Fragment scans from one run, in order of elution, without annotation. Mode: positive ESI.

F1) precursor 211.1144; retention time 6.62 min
#m/z	RA
86.0821	28
98.0419	9
99.0471	2
109.0586	3
130.9163	3
150.1066	2
153.0469	3
154.0510	8
155.1325	3
166.0984	5
166.9764	4
168.0492	3
183.1210	18
211.1136	100

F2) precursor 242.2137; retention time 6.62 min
#m/z	RA
84.0684	7
85.0262	2
86.0831	5
98.0920	1
113.0938	2
124.0582	1
130.0898	1
141.0811	3
197.1382	3
198.1505	2
225.1291	7
226.1433	1
234.0890	1
242.2130	100

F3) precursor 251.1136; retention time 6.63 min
#m/z	RA
81.0357	7
82.0406	13
107.0348	13
110.0552	15
123.0168	16
136.0679	10
156.0422	7
166.0367	13
172.0472	7
178.1096	13
194.1157	11
195.0821	15
223.1247	9
251.1172	100

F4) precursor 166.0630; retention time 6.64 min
#m/z	RA
95.0446	6
103.0388	5
104.0414	6
109.0831	7
120.0633	100
121.0648	9
122.0164	6
135.9441	5
139.0663	10
139.1010	8
147.0487	5
149.0421	5
161.9848	5
166.0636	21

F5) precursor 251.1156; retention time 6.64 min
#m/z	RA
83.0480	9
93.0329	13
110.0529	19
125.0519	9
150.0515	9
167.0957	9
184.9430	13
195.0866	16
204.0612	10
206.1062	11
211.1141	12
223.0860	10
237.0835	10
251.1159	100

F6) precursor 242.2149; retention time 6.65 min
#m/z	RA
83.0725	9
84.0689	4
86.0907	4
120.0641	2
129.0836	3
141.0842	5
153.0958	2
171.0699	3
175.0036	2
197.1395	7
224.2111	2
225.0875	9
225.1273	35
242.2138	100

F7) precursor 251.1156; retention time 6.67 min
#m/z	RA
84.0693	11
110.0554	42
111.0569	10
126.9479	10
137.0863	9
137.1168	10
139.0527	11
161.1111	10
178.1106	15
178.9075	12
192.1117	9
195.0894	11
234.1073	11
251.1164	100

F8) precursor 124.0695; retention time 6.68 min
#m/z	RA
84.9418	11
106.0572	8
115.9423	13
124.0703	100

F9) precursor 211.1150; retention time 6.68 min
#m/z	RA
86.0855	11
87.0868	7
98.0447	14
114.0767	7
138.1060	7
153.0426	6
154.0494	6
155.0548	2
155.1306	3
171.2124	2
177.0748	3
183.1235	9
186.9884	3
211.1149	100

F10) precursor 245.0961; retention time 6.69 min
#m/z	RA
86.0828	11
112.0133	10
120.0651	10
154.0456	19
181.0722	18
195.1041	10
199.0681	11
203.1216	28
211.0277	14
212.1180	34
221.1154	21
238.0994	10
238.8810	13
245.0959	100

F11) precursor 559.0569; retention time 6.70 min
#m/z	RA
210.9848	2
223.0355	2
224.0352	4
225.0127	5
226.0154	2
282.0084	2
298.9589	1
355.0196	2
357.0207	2
358.0204	2
373.0490	2
374.0432	2
376.0480	2
559.0566	100

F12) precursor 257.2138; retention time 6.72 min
#m/z	RA
85.0906	23
86.0432	12
95.0710	26
97.0520	15
97.0879	19
103.0585	13
139.0871	11
159.1167	18
161.0537	11
187.1497	15
197.1010	12
216.8668	16
243.0827	12
257.2121	100

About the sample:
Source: Escherichia coli
Mass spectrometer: maXis 4G
This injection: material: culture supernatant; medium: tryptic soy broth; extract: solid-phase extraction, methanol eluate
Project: AMG Bloom Attack
